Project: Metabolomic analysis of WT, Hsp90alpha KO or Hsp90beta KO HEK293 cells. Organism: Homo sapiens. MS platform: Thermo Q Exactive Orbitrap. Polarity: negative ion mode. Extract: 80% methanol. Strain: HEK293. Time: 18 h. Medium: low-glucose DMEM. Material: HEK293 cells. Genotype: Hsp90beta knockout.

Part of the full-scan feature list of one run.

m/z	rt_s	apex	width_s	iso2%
124.004	115	9.4e4	9	-
309.153	115	3.9e4	11	-
281.248	116	5.3e5	17	-
315.254	116	1.4e5	16	-
244.985	116	7.3e4	16	-
267.233	116	6.4e4	12	-
276.991	116	4.6e4	11	-
240.059	116	3.9e4	21	-
91.030	116	3.6e4	58	-
365.267	116	3.3e4	17	-
297.243	117	1.9e5	16	-
301.238	117	9.5e4	16	-
291.209	117	8.8e4	16	-
223.028	117	6.4e4	18	-
239.129	117	6.1e4	23	-
447.134	117	3.9e4	9	-
253.217	118	3.7e5	16	50
269.249	118	1.2e5	20	-
239.201	118	4.4e4	13	-
165.041	120	1.8e5	18	-
241.217	120	1.6e5	21	-
255.244	120	1.1e5	12	-
337.236	120	9.6e4	16	-
251.202	120	4.2e4	14	-
269.212	121	3.2e5	15	-
225.062	121	8.6e4	18	-
236.129	121	6.9e4	15	-
277.181	122	1.5e5	14	-
299.202	122	5.6e4	17	-
225.186	123	8.7e4	14	-
299.259	123	3.8e4	16	-
277.166	125	1.1e5	13	-
293.176	126	1.6e5	14	-
124.004	126	1.1e5	270	-
229.144	127	1.7e5	12	-
122.025	127	1.5e5	373	-
271.228	127	8.0e4	17	-
193.090	128	1.6e5	10	-
194.988	128	6.5e4	14	-
128.031	128	3.5e4	18	-
199.076	130	1.3e5	17	-
179.071	130	6.2e4	16	-
407.228	130	6.0e4	12	-
130.061	130	4.5e4	10	-
119.031	130	3.2e4	10	-
363.202	132	7.3e4	14	-
289.166	132	5.4e4	13	-
255.010	134	3.6e4	12	-
162.982	135	5.2e4	20	-
393.213	135	4.2e4	14	-
172.142	135	3.8e4	39	-
349.187	139	1.0e5	13	-
319.176	139	3.8e4	17	-
305.160	146	1.4e5	19	-
130.060	146	3.8e4	24	-
128.030	148	3.8e4	313	-
119.031	150	3.9e4	25	-
150.002	158	2.9e5	32	-
155.108	158	3.8e4	104	-
132.920	159	5.3e4	175	-
134.918	159	3.5e4	127	-
261.134	160	4.8e4	23	-
202.091	160	3.9e4	19	-
291.145	161	1.2e5	16	-
208.845	163	4.0e4	95	-
239.033	167	5.3e4	15	-
221.118	168	1.8e5	16	-
250.835	170	3.9e4	122	-
247.119	171	2.1e5	11	-
301.107	172	1.3e5	12	35
265.130	172	9.6e4	12	-
210.842	172	5.4e4	142	-
177.905	172	3.9e4	127	-
277.059	172	3.4e4	9	-
235.120	174	1.5e5	12	-
242.176	174	9.1e4	7	-
243.171	174	4.0e4	8	-
119.030	174	3.8e4	20	-
241.073	175	3.8e5	20	-
188.075	175	3.7e4	5	-
130.060	175	3.5e4	7	-
188.039	176	4.6e4	16	-
180.926	176	4.1e4	159	-
119.031	182	3.7e4	17	-
172.991	186	5.4e4	33	-
213.964	188	5.7e4	39	-
119.031	188	3.6e4	13	-
156.965	190	8.3e4	231	-
296.082	190	7.9e4	43	-
356.103	191	2.9e5	40	9
332.059	191	1.2e5	33	35
165.979	191	7.5e4	19	-
129.019	192	2.0e5	38	-
342.087	192	3.2e4	43	-
200.889	194	3.5e4	170	-
129.051	195	8.0e4	15	-
361.120	195	5.8e4	40	-
119.030	196	3.7e4	15	-
187.014	197	9.9e4	48	-
293.054	203	2.6e5	32	-
211.058	203	1.5e5	38	-
169.048	203	9.7e4	31	-
129.061	203	8.9e4	46	-
233.040	203	6.6e4	42	-
189.011	203	3.6e4	27	-
213.038	203	3.4e4	39	-
320.073	204	3.9e4	32	-
317.099	205	1.7e5	31	-
131.060	205	7.8e4	41	-
257.078	205	4.3e4	32	-
295.051	207	9.3e4	33	-
165.078	208	1.7e5	24	-
129.052	209	6.2e4	24	-
125.036	211	2.5e5	40	-
119.030	213	3.8e4	24	-
134.007	220	3.3e4	26	-
119.030	221	3.8e4	22	-
149.061	221	3.5e4	87	-
236.093	228	5.9e4	28	-
226.025	231	4.8e4	17	-
150.056	232	2.2e5	22	-
202.108	232	1.4e5	46	-
250.069	232	5.2e4	18	-
204.043	233	3.3e5	20	34
165.055	241	3.8e4	38	-
119.030	241	3.8e4	26	-
172.098	249	5.6e4	78	-
197.043	250	4.5e4	26	-
172.998	250	3.6e4	18	-
101.061	252	2.7e5	59	-
166.051	253	2.5e5	20	-
244.155	253	4.3e4	37	-
353.049	254	8.0e4	22	-
200.165	255	4.6e4	37	-
138.056	257	6.8e4	61	-
304.176	258	5.7e4	37	-
119.031	259	3.8e4	28	-
155.002	261	1.8e5	5	-
281.089	269	7.3e4	24	-
119.030	271	3.9e4	17	-
121.944	274	5.1e4	223	-
192.067	275	7.3e4	36	-
220.065	275	5.0e4	28	-
119.030	281	4.3e4	24	-
168.914	282	3.6e4	212	-
241.119	286	4.9e4	22	-
290.161	290	5.7e4	26	-
87.045	293	1.9e5	34	-
169.048	293	3.3e4	28	-
249.062	294	3.4e4	28	-
158.118	295	6.3e4	22	-
186.150	295	5.6e4	25	-
188.093	297	1.2e5	25	-
230.139	297	3.8e4	26	-
212.036	298	4.4e4	22	-
272.057	299	6.3e4	22	-
176.039	300	1.6e5	20	-
248.013	300	1.4e5	21	-
275.032	300	4.7e4	22	-
250.010	300	4.5e4	21	-
119.030	300	3.9e4	11	-
227.140	303	4.7e4	41	-
178.051	304	1.8e5	21	-
150.948	310	3.9e4	206	-
146.966	314	2.3e5	193	-
134.895	314	7.3e4	13	-
119.030	315	3.9e4	26	-
257.078	320	2.6e5	17	-
222.937	322	6.6e4	211	-
293.055	322	4.9e4	16	-
356.965	323	4.6e4	34	-
305.054	326	5.9e4	17	-
329.099	326	4.1e4	18	-
227.087	331	8.3e4	15	-
146.028	331	7.0e4	15	-
117.056	332	3.3e5	26	-
119.031	335	4.4e4	50	-
265.094	337	1.5e5	20	-
334.104	340	8.5e4	23	-
147.066	340	8.1e4	18	-
360.128	340	4.2e4	18	-
277.149	340	3.8e4	15	-
130.988	341	4.8e4	24	-
310.059	341	3.9e4	24	-
158.118	342	3.5e5	19	-
155.032	342	2.0e5	21	-
231.018	342	3.4e4	19	-
298.127	342	3.3e4	25	-
276.145	343	3.4e5	18	-
172.134	343	3.0e5	19	-
216.124	343	2.2e5	20	-
202.108	343	1.9e5	19	-
134.074	343	7.9e4	20	-
142.996	343	4.9e4	32	-
252.101	343	4.8e4	19	-
344.132	343	3.7e4	20	-
359.152	343	3.7e4	20	-
232.155	345	1.5e5	19	-
336.083	345	4.0e4	21	-
279.039	346	3.2e4	15	-
358.148	347	1.9e5	23	-
180.034	347	3.7e4	14	-
144.103	348	7.5e4	28	-
243.062	348	3.9e4	16	-
187.109	348	3.5e4	23	-
135.012	350	9.8e4	18	-
151.061	355	1.8e5	23	-
195.087	355	1.5e5	17	-
308.073	355	1.5e5	15	-
327.081	356	1.1e5	17	-
291.083	357	7.2e4	15	-
409.084	357	5.3e4	15	-
139.017	359	3.2e4	178	-
227.087	363	1.1e5	16	-
132.982	363	7.5e4	45	-
167.066	363	4.2e4	21	-
284.990	364	4.5e4	39	-
198.975	365	4.4e4	53	-
176.981	366	9.8e4	42	-
463.012	366	4.2e4	23	-
246.981	368	1.2e5	39	-
204.970	368	9.7e4	40	-
178.978	368	5.1e4	124	-
217.119	368	3.4e4	20	-
258.984	369	6.0e4	35	-
359.015	370	5.2e4	31	-
286.974	370	3.7e4	23	-
135.031	370	3.2e4	59	-
127.001	372	3.4e5	191	-
119.031	372	4.6e4	28	-
280.978	372	3.6e4	46	-
328.984	372	3.6e4	32	-
234.976	372	3.5e4	91	-
116.972	373	3.3e5	279	-
299.006	373	2.9e5	35	-
181.009	373	2.4e5	226	-
283.028	373	2.2e5	35	-
192.958	373	1.7e5	49	-
202.987	373	1.2e5	168	-
381.009	373	1.1e5	27	-
365.031	373	1.0e5	27	-
468.198	373	6.5e4	18	-
176.072	373	5.1e4	16	-
269.013	373	3.2e4	54	-
118.969	374	1.1e5	223	-
256.995	374	8.0e4	35	-
356.965	374	5.8e4	29	-
374.992	374	3.9e4	23	-
447.034	374	3.9e4	26	-
143.991	376	1.2e5	35	-
338.998	376	5.5e4	30	-
340.987	376	4.1e4	31	-
285.026	376	3.5e4	30	-
99.006	377	2.1e5	177	-
274.962	377	9.9e4	32	-
187.010	377	8.6e4	103	-
236.992	377	3.4e4	117	-
352.104	378	4.5e4	53	-
155.002	381	1.9e5	84	-
146.966	381	1.5e5	42	-
219.977	381	3.9e4	35	-
244.026	381	3.7e4	12	-
253.093	382	9.0e4	16	-
121.029	383	4.5e5	280	-
147.045	383	3.3e5	5	-
164.063	383	1.0e5	16	-
259.113	383	8.0e4	14	-
277.046	383	5.7e4	14	-
134.895	383	4.5e4	21	-
274.036	383	3.6e4	10	-
117.066	385	7.6e4	14	-
187.109	385	6.5e4	17	-
119.039	385	5.2e4	302	-
272.125	385	3.4e4	9	-
380.019	386	6.3e4	16	-
286.067	387	1.1e5	14	-
427.118	387	8.1e4	11	-
164.060	387	5.3e4	11	-
410.080	387	5.2e4	14	-
470.089	387	4.6e4	17	-
284.030	387	4.0e4	47	-
386.036	387	3.7e4	12	-
352.039	387	3.5e4	12	-
362.053	387	3.4e4	14	-
351.132	388	2.7e5	11	-
204.064	388	2.6e5	14	-
306.083	388	2.5e5	16	11
404.064	388	1.6e5	16	-
179.035	388	1.2e5	29	-
248.054	388	1.2e5	26	-
411.141	388	1.1e5	11	-
232.059	388	9.3e4	14	-
280.050	388	7.5e4	15	-
509.121	388	7.1e4	12	-
433.135	388	6.6e4	10	-
119.030	388	5.3e4	71	-
304.033	388	5.3e4	12	-
364.042	388	4.8e4	17	-
211.061	388	4.4e4	110	-
122.022	388	4.2e4	94	-
368.070	388	3.7e4	17	-
147.045	390	5.2e5	11	-
75.009	390	4.5e5	283	-
322.061	390	3.4e5	15	-
328.078	390	2.3e5	15	-
165.069	390	1.2e5	12	-
298.016	390	7.4e4	14	-
262.048	390	6.9e4	15	-
194.040	390	6.0e4	13	-
186.802	390	3.2e4	7	-
591.126	390	3.2e4	7	-
222.030	391	2.5e5	16	32
388.086	391	1.3e5	17	-
249.049	391	9.5e4	19	-
493.144	391	4.9e4	10	-
227.080	391	3.3e4	14	-
260.059	391	3.2e4	9	-
486.066	392	5.7e4	16	-
282.039	392	5.1e4	17	-
164.083	392	4.9e4	15	-
252.088	393	7.4e4	14	-
154.062	393	4.4e4	33	-
92.034	396	3.8e5	290	-
201.088	396	1.8e5	15	-
187.061	396	3.3e4	26	-
129.019	397	2.1e5	227	-
377.156	397	4.6e4	15	-
119.031	397	3.3e4	11	-
155.002	398	2.0e5	14	-
244.998	398	6.3e4	11	-
105.664	398	4.6e4	11	-
434.214	398	4.1e4	14	-
393.134	398	3.7e4	11	-
132.012	399	5.2e5	5	-
317.148	399	1.1e5	15	-
169.011	399	1.0e5	16	-
202.108	399	1.0e5	16	-
262.129	399	6.6e4	15	-
172.022	399	5.0e4	18	-
475.137	399	3.8e4	15	-
75.009	401	4.8e5	9	-
130.080	401	1.8e5	9	-
130.078	401	9.5e4	9	-
344.132	401	8.7e4	13	-
228.064	401	7.0e4	13	-
158.910	401	6.5e4	21	-
130.075	401	5.5e4	6	-
218.140	401	4.1e4	12	-
135.066	401	4.1e4	12	-
225.062	401	3.4e4	26	-
146.028	401	3.3e4	11	-
283.164	402	2.4e5	10	-
158.118	402	1.8e5	15	-
170.079	402	1.8e5	16	-
333.203	402	3.4e4	6	-
188.046	403	1.6e5	13	-
198.074	403	9.6e4	16	-
359.150	403	9.3e4	11	-
343.172	403	9.0e4	11	-
441.153	403	6.4e4	12	-
110.976	403	6.3e4	12	-
264.032	403	5.5e4	15	-
270.049	403	4.3e4	10	-
415.205	403	4.2e4	5	-
425.175	403	4.0e4	7	-
399.151	403	3.8e4	9	-
160.061	404	2.1e5	13	-
214.069	404	7.5e4	12	-
365.167	404	6.2e4	12	-
190.043	404	5.4e4	11	-
119.039	404	5.2e4	7	-
226.075	404	4.6e4	12	-
89.015	404	3.4e4	7	-
193.096	404	3.3e4	12	-
130.048	405	1.0e5	11	-
183.044	405	6.0e4	12	-
130.098	405	4.8e4	18	-
163.072	405	4.4e4	9	-
285.089	405	3.9e4	7	-
189.034	407	2.1e5	11	-
184.098	407	1.5e5	11	-
133.016	407	8.2e4	7	-
189.971	407	6.2e4	10	-
130.104	407	6.0e4	6	-
201.053	407	5.1e4	12	-
202.072	407	5.1e4	18	-
215.065	407	5.0e4	15	-
173.093	407	3.3e4	7	-
214.015	408	2.2e5	11	-
290.001	408	6.4e4	12	-
176.039	408	5.8e4	24	-
180.033	408	4.8e4	12	-
153.994	408	4.5e4	12	-
235.997	408	4.0e4	9	-
274.024	408	3.9e4	11	-
215.994	408	3.5e4	16	-
130.051	409	2.2e5	16	-
247.166	409	8.6e4	10	-
207.077	410	5.9e4	12	-
296.018	410	4.5e4	9	-
